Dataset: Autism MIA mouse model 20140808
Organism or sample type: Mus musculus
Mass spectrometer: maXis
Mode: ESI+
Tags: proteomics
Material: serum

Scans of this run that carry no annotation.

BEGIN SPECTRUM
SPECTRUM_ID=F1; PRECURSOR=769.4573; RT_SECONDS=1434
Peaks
769.464 : 100
767.451 : 21
761.151 : 21
721.679 : 28
712.430 : 28
702.719 : 28
660.053 : 26
598.085 : 31
583.787 : 28
579.816 : 19
557.023 : 26
514.455 : 22
279.188 : 25
184.079 : 21
END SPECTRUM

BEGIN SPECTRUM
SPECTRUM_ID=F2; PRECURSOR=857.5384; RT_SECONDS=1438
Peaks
857.539 : 100
855.558 : 17
832.113 : 13
829.299 : 20
776.733 : 17
772.522 : 13
769.154 : 31
732.187 : 23
728.731 : 21
718.344 : 15
564.954 : 22
456.269 : 20
168.059 : 15
147.079 : 14
END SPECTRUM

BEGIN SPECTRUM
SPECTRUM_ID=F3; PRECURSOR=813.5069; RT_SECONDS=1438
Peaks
813.516 : 100
811.892 : 13
811.523 : 18
796.907 : 15
774.131 : 14
762.188 : 16
759.769 : 16
709.757 : 18
699.928 : 16
668.745 : 13
479.921 : 19
339.218 : 21
285.012 : 14
271.153 : 12
END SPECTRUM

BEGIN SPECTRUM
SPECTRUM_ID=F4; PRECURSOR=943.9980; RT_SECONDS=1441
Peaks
939.550 : 50
921.987 : 52
911.878 : 37
873.977 : 74
861.145 : 36
853.122 : 52
813.331 : 74
787.884 : 100
628.740 : 44
555.837 : 68
429.269 : 65
261.753 : 60
219.930 : 87
167.076 : 68
END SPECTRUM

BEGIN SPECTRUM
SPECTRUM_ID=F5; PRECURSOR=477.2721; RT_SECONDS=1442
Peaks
477.270 : 57
475.265 : 49
456.928 : 53
456.227 : 100
447.238 : 51
419.269 : 41
398.990 : 43
397.351 : 50
396.107 : 43
320.976 : 48
317.147 : 54
187.118 : 41
177.113 : 46
161.131 : 41
END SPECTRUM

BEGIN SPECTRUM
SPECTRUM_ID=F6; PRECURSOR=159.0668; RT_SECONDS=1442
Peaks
142.986 : 100
134.989 : 35
134.969 : 22
128.973 : 26
126.971 : 28
124.971 : 33
116.977 : 25
115.969 : 34
113.029 : 36
110.973 : 23
106.993 : 42
101.952 : 29
101.100 : 23
88.955 : 32
END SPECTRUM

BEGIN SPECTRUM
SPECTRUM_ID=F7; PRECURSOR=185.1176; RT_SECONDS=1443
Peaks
171.099 : 41
169.952 : 38
164.062 : 39
163.968 : 51
163.116 : 44
156.964 : 48
156.041 : 40
142.983 : 50
142.078 : 44
141.957 : 41
140.077 : 41
133.976 : 100
130.945 : 47
106.963 : 55
END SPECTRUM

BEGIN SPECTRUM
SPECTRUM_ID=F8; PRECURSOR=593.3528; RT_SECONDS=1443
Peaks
593.346 : 100
591.200 : 41
570.312 : 42
563.363 : 46
528.778 : 43
521.329 : 41
503.821 : 42
463.823 : 37
452.878 : 44
365.270 : 36
335.202 : 36
290.192 : 39
243.098 : 39
225.031 : 36
END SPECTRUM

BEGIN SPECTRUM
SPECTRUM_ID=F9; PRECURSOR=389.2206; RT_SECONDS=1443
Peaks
389.216 : 100
387.218 : 40
371.755 : 42
370.759 : 40
366.883 : 44
365.890 : 41
360.973 : 43
347.898 : 49
336.871 : 52
265.006 : 43
223.055 : 50
201.005 : 41
194.030 : 46
150.056 : 40
END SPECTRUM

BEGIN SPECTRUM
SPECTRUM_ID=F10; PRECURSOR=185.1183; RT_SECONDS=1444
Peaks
182.061 : 39
179.924 : 37
179.018 : 37
175.937 : 41
173.059 : 41
167.939 : 42
166.963 : 39
142.985 : 52
133.979 : 100
128.067 : 39
124.978 : 45
118.965 : 43
115.974 : 37
99.952 : 37
END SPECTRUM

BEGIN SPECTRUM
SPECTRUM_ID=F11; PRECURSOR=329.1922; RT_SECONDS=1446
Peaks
313.134 : 68
307.920 : 92
303.162 : 69
302.162 : 86
300.909 : 94
298.932 : 69
296.927 : 74
285.132 : 100
281.979 : 80
272.911 : 94
227.973 : 86
224.033 : 89
189.055 : 91
188.973 : 80
END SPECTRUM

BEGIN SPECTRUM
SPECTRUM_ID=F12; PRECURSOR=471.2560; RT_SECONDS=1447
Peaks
471.252 : 39
468.894 : 38
468.266 : 44
448.752 : 100
448.248 : 56
389.220 : 48
301.160 : 33
223.096 : 33
221.135 : 43
194.119 : 35
177.108 : 35
160.871 : 42
133.095 : 36
73.046 : 37
END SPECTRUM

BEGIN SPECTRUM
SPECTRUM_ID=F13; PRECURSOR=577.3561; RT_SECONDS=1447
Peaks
575.677 : 78
574.938 : 81
550.379 : 78
536.948 : 100
473.837 : 76
410.889 : 62
369.199 : 94
354.950 : 79
221.120 : 71
199.087 : 68
184.073 : 62
178.133 : 67
177.107 : 79
129.086 : 75
END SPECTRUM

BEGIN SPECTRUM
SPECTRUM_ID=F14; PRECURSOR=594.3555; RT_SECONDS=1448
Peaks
594.359 : 100
592.051 : 43
570.792 : 37
530.787 : 40
521.201 : 38
516.210 : 41
438.959 : 37
423.999 : 36
389.852 : 38
295.093 : 38
261.068 : 40
229.139 : 36
191.135 : 44
183.141 : 40
END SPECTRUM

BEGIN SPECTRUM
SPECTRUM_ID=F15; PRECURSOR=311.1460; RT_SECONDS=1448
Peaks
311.146 : 92
299.902 : 40
295.114 : 44
294.701 : 42
290.866 : 38
282.884 : 43
276.903 : 100
261.094 : 42
258.900 : 44
237.108 : 37
231.932 : 38
222.939 : 42
203.905 : 44
202.952 : 43
END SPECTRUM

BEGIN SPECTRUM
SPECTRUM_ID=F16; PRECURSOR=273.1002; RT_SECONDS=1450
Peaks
273.097 : 45
269.923 : 22
255.087 : 40
254.153 : 23
252.963 : 38
247.943 : 23
234.952 : 100
227.163 : 28
216.931 : 23
214.916 : 33
208.096 : 25
198.926 : 33
133.114 : 22
119.043 : 23
END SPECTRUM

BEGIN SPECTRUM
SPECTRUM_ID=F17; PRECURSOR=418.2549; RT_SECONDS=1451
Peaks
418.256 : 100
390.257 : 10
382.895 : 9
373.072 : 8
370.855 : 8
357.037 : 9
357.010 : 9
356.924 : 9
291.117 : 9
274.055 : 11
261.069 : 8
227.898 : 11
187.138 : 8
103.045 : 8
END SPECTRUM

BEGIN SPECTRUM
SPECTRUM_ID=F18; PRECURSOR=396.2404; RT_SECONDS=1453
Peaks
396.239 : 100
393.885 : 31
377.910 : 24
371.181 : 18
371.028 : 18
356.973 : 18
353.375 : 17
337.185 : 17
301.077 : 18
291.114 : 18
255.098 : 18
245.124 : 22
207.115 : 18
141.070 : 20
END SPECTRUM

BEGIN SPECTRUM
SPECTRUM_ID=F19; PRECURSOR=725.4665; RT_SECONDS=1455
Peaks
725.466 : 100
723.422 : 20
695.909 : 14
679.815 : 17
666.936 : 14
635.037 : 19
601.825 : 17
587.810 : 20
543.177 : 18
527.184 : 22
473.270 : 18
470.777 : 15
378.116 : 16
235.150 : 17
END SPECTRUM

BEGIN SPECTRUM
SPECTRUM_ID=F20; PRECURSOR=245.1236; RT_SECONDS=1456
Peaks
243.076 : 30
237.083 : 47
226.180 : 100
221.928 : 35
221.141 : 29
208.166 : 31
207.988 : 37
203.133 : 38
199.126 : 29
195.095 : 29
184.020 : 30
167.043 : 35
166.958 : 31
116.981 : 31
END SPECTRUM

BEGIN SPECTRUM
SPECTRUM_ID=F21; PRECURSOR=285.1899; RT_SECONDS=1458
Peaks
283.156 : 65
283.113 : 55
273.099 : 100
271.943 : 47
261.969 : 44
247.078 : 43
245.121 : 45
233.905 : 45
233.224 : 42
233.130 : 44
201.971 : 45
201.070 : 44
195.026 : 42
124.119 : 51
END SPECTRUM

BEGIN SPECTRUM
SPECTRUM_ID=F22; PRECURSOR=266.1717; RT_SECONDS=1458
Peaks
266.169 : 100
263.901 : 45
243.915 : 46
242.092 : 44
241.844 : 35
241.097 : 61
239.931 : 52
232.081 : 39
217.035 : 47
209.094 : 59
193.037 : 36
162.095 : 45
139.035 : 39
105.067 : 41
END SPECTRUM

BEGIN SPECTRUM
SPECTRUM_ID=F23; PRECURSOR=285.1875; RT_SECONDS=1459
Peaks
270.279 : 69
255.082 : 62
253.912 : 64
247.020 : 73
236.115 : 95
213.092 : 58
207.060 : 66
191.105 : 60
185.087 : 55
161.073 : 55
133.106 : 59
132.957 : 57
106.084 : 100
100.991 : 59
END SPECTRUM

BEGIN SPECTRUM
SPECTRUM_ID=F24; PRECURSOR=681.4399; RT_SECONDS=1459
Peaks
681.439 : 100
679.372 : 32
668.710 : 25
664.921 : 24
621.169 : 24
615.335 : 25
555.926 : 23
535.769 : 23
517.395 : 38
380.366 : 23
291.100 : 26
288.062 : 24
217.079 : 25
133.081 : 24
END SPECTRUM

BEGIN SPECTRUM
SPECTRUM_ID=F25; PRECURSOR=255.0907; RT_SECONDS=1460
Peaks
255.090 : 26
252.958 : 19
247.120 : 21
237.075 : 28
236.128 : 26
234.952 : 100
217.149 : 18
217.070 : 18
216.935 : 29
209.100 : 19
201.064 : 18
198.923 : 24
177.060 : 19
153.131 : 21
END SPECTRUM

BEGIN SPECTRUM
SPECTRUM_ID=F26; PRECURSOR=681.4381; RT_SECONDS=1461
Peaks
681.442 : 100
652.377 : 22
651.894 : 30
645.397 : 26
635.509 : 24
612.866 : 20
525.773 : 23
410.760 : 20
355.002 : 20
218.908 : 20
186.110 : 21
161.129 : 21
133.086 : 24
103.071 : 22
END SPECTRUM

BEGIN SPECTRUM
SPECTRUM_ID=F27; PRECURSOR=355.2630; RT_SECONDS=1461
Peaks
351.419 : 30
337.090 : 100
331.068 : 27
313.978 : 31
313.932 : 29
289.075 : 27
272.891 : 31
253.202 : 32
217.202 : 28
194.124 : 34
181.051 : 30
171.001 : 34
152.057 : 31
97.063 : 32
END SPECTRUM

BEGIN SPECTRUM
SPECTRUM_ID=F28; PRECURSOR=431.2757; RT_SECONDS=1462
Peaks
431.275 : 100
429.241 : 34
397.053 : 34
379.064 : 41
363.198 : 39
343.048 : 33
335.952 : 40
304.197 : 38
274.124 : 32
225.082 : 35
180.107 : 39
147.096 : 32
133.083 : 46
117.090 : 34
END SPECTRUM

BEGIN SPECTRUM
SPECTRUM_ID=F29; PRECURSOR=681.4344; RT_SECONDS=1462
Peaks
681.431 : 100
665.381 : 14
645.366 : 17
603.334 : 15
552.354 : 14
537.303 : 14
522.514 : 18
499.114 : 19
471.243 : 15
326.690 : 20
268.158 : 16
253.051 : 17
177.113 : 15
175.141 : 16
END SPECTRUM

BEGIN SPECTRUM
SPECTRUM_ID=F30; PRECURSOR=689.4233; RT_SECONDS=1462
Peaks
686.918 : 62
678.587 : 55
621.664 : 50
603.324 : 76
591.209 : 62
576.961 : 51
488.822 : 72
471.215 : 100
465.777 : 50
450.710 : 62
410.897 : 65
283.159 : 50
275.162 : 49
133.083 : 56
END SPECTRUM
